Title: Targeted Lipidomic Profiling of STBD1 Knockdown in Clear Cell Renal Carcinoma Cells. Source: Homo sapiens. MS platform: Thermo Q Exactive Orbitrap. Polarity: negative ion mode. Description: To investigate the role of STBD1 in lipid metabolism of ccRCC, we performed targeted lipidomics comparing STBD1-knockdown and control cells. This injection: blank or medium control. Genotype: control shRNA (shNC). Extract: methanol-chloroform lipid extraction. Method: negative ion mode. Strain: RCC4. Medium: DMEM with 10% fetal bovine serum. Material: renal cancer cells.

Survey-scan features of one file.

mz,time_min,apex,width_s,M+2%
443.302,11.37,9.6e3,31,-
860.600,11.40,9.5e4,18,15
928.588,11.40,6.0e4,16,13
850.571,11.40,2.2e4,18,-
1064.561,11.40,2.0e4,16,-
576.865,11.40,1.3e4,38,-
506.862,11.40,1.2e4,31,-
673.876,11.40,9.8e3,16,-
830.629,11.42,9.1e4,8,-
862.655,11.42,5.2e4,7,-
780.593,11.42,4.4e4,11,49
996.574,11.42,3.4e4,13,-
918.559,11.42,1.8e4,15,-
370.887,11.42,1.6e4,34,-
575.864,11.42,1.3e4,52,-
209.082,11.42,1.2e4,30,-
814.643,11.45,4.6e4,8,-
770.533,11.45,4.5e4,8,-
1022.590,11.45,3.3e4,18,-
876.586,11.45,2.5e4,18,-
809.604,11.45,1.8e4,19,-
1012.560,11.45,1.8e4,16,-
944.574,11.45,1.7e4,23,-
826.560,11.45,1.6e4,8,-
366.875,11.45,1.6e4,25,-
317.951,11.45,1.5e4,48,-
647.466,11.45,1.4e4,15,-
391.897,11.45,1.2e4,28,-
758.572,11.48,7.7e4,10,-
954.602,11.48,6.3e4,16,-
796.586,11.48,4.7e4,8,-
784.586,11.48,4.2e4,10,-
844.644,11.48,4.1e4,26,-
838.520,11.48,2.4e4,8,-
431.260,11.48,1.5e4,36,-
1152.701,11.51,1.0e5,6,22
970.720,11.51,8.4e4,6,-
1074.684,11.51,6.3e4,6,-
1220.688,11.51,3.9e4,6,-
926.505,11.51,3.7e4,10,-
854.673,11.51,3.7e4,13,-
1090.577,11.51,2.2e4,18,-
949.512,11.51,1.9e4,10,-
823.567,11.51,1.7e4,13,-
828.489,11.51,1.6e4,8,-
502.138,11.51,1.4e4,47,-
375.878,11.51,1.3e4,62,-
249.174,11.51,1.3e4,6,-
281.212,11.51,1.3e4,44,-
299.002,11.51,1.2e4,37,-
1272.460,11.51,1.2e4,8,-
786.519,11.54,1.0e5,10,30
854.507,11.54,8.2e4,10,32
1000.509,11.54,8.0e4,10,-
922.494,11.54,6.2e4,11,39
1068.496,11.54,5.9e4,8,-
990.482,11.54,4.4e4,10,41
1136.486,11.54,4.2e4,10,-
813.539,11.54,4.1e4,10,-
778.576,11.54,4.0e4,10,-
858.518,11.54,3.8e4,10,-
874.595,11.54,3.5e4,8,-
994.493,11.54,2.9e4,11,-
881.526,11.54,2.3e4,11,-
217.865,11.54,2.3e4,46,-
1442.700,11.54,2.2e4,10,-
1204.472,11.54,2.0e4,10,-
1062.480,11.54,2.0e4,8,-
910.527,11.54,1.8e4,8,-
1130.469,11.54,1.8e4,8,-
822.602,11.54,1.7e4,8,-
241.108,11.54,1.7e4,56,-
895.664,11.54,1.5e4,21,-
848.515,11.54,1.5e4,6,-
433.875,11.54,1.3e4,18,-
1262.431,11.54,1.3e4,8,-
283.228,11.54,1.2e4,23,-
298.247,11.54,1.1e4,6,-
240.871,11.54,1.1e4,31,-
342.237,11.54,1.1e4,10,-
833.794,11.54,1.0e4,10,-
980.681,11.56,8.6e4,6,56
1126.684,11.56,4.3e4,6,-
944.705,11.56,3.6e4,6,-
1058.468,11.56,3.0e4,13,-
1126.456,11.56,1.7e4,8,-
344.136,11.56,1.4e4,27,-
225.960,11.56,1.2e4,15,-
362.875,11.56,1.2e4,18,-
285.244,11.56,1.0e4,33,-
634.890,11.56,1.0e4,19,-
326.221,11.59,2.5e4,134,-
908.524,11.59,2.2e4,6,-
738.370,11.59,1.9e4,6,-
220.147,11.59,1.6e4,19,-
314.242,11.59,1.4e4,47,-
317.831,11.59,1.3e4,49,-
299.961,11.59,1.3e4,18,-
345.192,11.59,1.2e4,36,-
239.165,11.59,1.1e4,51,-
325.907,11.59,1.0e4,10,-
473.283,11.62,1.0e5,15,-
656.516,11.62,8.7e4,8,-
647.485,11.62,5.4e4,10,-
772.548,11.62,4.0e4,11,-
674.503,11.62,3.1e4,10,-
725.500,11.62,1.9e4,6,-
840.536,11.62,1.7e4,11,-
646.487,11.62,1.7e4,6,-
221.082,11.62,1.0e4,18,-
847.649,11.64,4.1e4,13,-
1129.625,11.64,3.4e4,14,-
1197.613,11.64,3.0e4,8,-
797.655,11.64,2.6e4,13,-
892.607,11.64,1.7e4,14,-
987.633,11.64,1.4e4,11,-
1055.621,11.64,1.3e4,13,-
287.223,11.64,1.3e4,18,-
297.207,11.64,1.2e4,18,-
870.624,11.67,8.9e4,14,-
1154.778,11.67,8.8e4,7,-
1061.638,11.67,6.6e4,11,21
915.635,11.67,4.6e4,11,29
756.591,11.67,4.0e4,21,-
248.986,11.67,3.3e4,131,-
822.564,11.67,3.2e4,21,-
983.622,11.67,2.9e4,13,-
1119.597,11.67,2.4e4,14,-
1051.609,11.67,2.3e4,14,-
367.907,11.67,2.1e4,121,-
1265.601,11.67,2.0e4,11,-
491.360,11.67,1.7e4,24,-
874.667,11.67,1.5e4,11,-
253.145,11.67,1.5e4,18,-
365.888,11.67,1.5e4,54,-
960.594,11.67,1.5e4,11,-
429.860,11.67,1.1e4,18,-
909.643,11.67,1.1e4,7,-
220.877,11.67,1.1e4,13,-
934.537,11.69,4.8e4,11,-
682.532,11.69,4.0e4,7,-
934.578,11.69,3.2e4,36,-
673.501,11.69,2.9e4,7,-
1002.521,11.69,2.6e4,13,-
675.499,11.69,2.0e4,13,-
700.521,11.69,1.7e4,7,-
924.508,11.69,1.7e4,8,-
216.132,11.69,1.1e4,14,-
866.550,11.72,8.2e4,11,13
899.648,11.72,6.7e4,11,16
902.610,11.72,2.8e4,11,-
1070.511,11.72,1.6e4,29,-
443.302,11.72,1.6e4,13,-
771.638,11.72,1.5e4,10,-
241.946,11.72,1.5e4,54,-
815.553,11.72,1.4e4,10,-
331.177,11.72,1.2e4,15,-
1053.611,11.72,1.1e4,8,-
905.605,11.72,1.0e4,13,-
967.636,11.75,3.9e4,11,-
996.615,11.75,2.7e4,19,-
626.574,11.75,2.3e4,6,-
1035.623,11.75,1.8e4,10,-
708.547,11.75,1.7e4,6,-
912.595,11.75,1.1e4,15,-
225.077,11.75,1.1e4,14,-
230.956,11.75,1.0e4,11,-
208.098,11.75,9.8e3,11,-
1165.989,11.75,9.6e3,10,-
709.544,11.78,4.4e4,10,-
910.658,11.78,1.8e4,6,-
699.517,11.78,1.6e4,10,-
957.606,11.78,1.3e4,7,-
1103.610,11.78,1.2e4,7,-
307.852,11.78,1.1e4,18,-
217.144,11.78,1.1e4,11,-
851.615,11.78,1.1e4,8,-
842.674,11.80,7.5e4,6,-
928.627,11.80,5.2e4,16,-
769.624,11.80,4.4e4,8,-
954.644,11.80,2.5e4,11,-
1064.602,11.80,1.5e4,10,-
956.651,11.80,1.1e4,6,-
850.611,11.80,1.1e4,10,-
643.851,11.80,1.0e4,11,-
886.655,11.83,1.0e5,19,19
1166.778,11.83,3.2e4,6,-
393.894,11.83,1.3e4,27,-
698.799,11.83,1.1e4,13,-
391.897,11.86,1.3e4,11,-
1086.728,11.88,9.8e4,6,-
1008.713,11.88,6.2e4,6,-
716.597,11.88,4.8e4,10,-
726.626,11.88,4.2e4,10,-
1494.943,11.88,4.1e4,6,-
1154.717,11.88,3.8e4,6,-
511.853,11.91,1.6e4,117,-
289.130,11.91,1.4e4,63,-
752.551,11.94,9.1e4,8,-
980.619,11.94,5.9e4,6,-
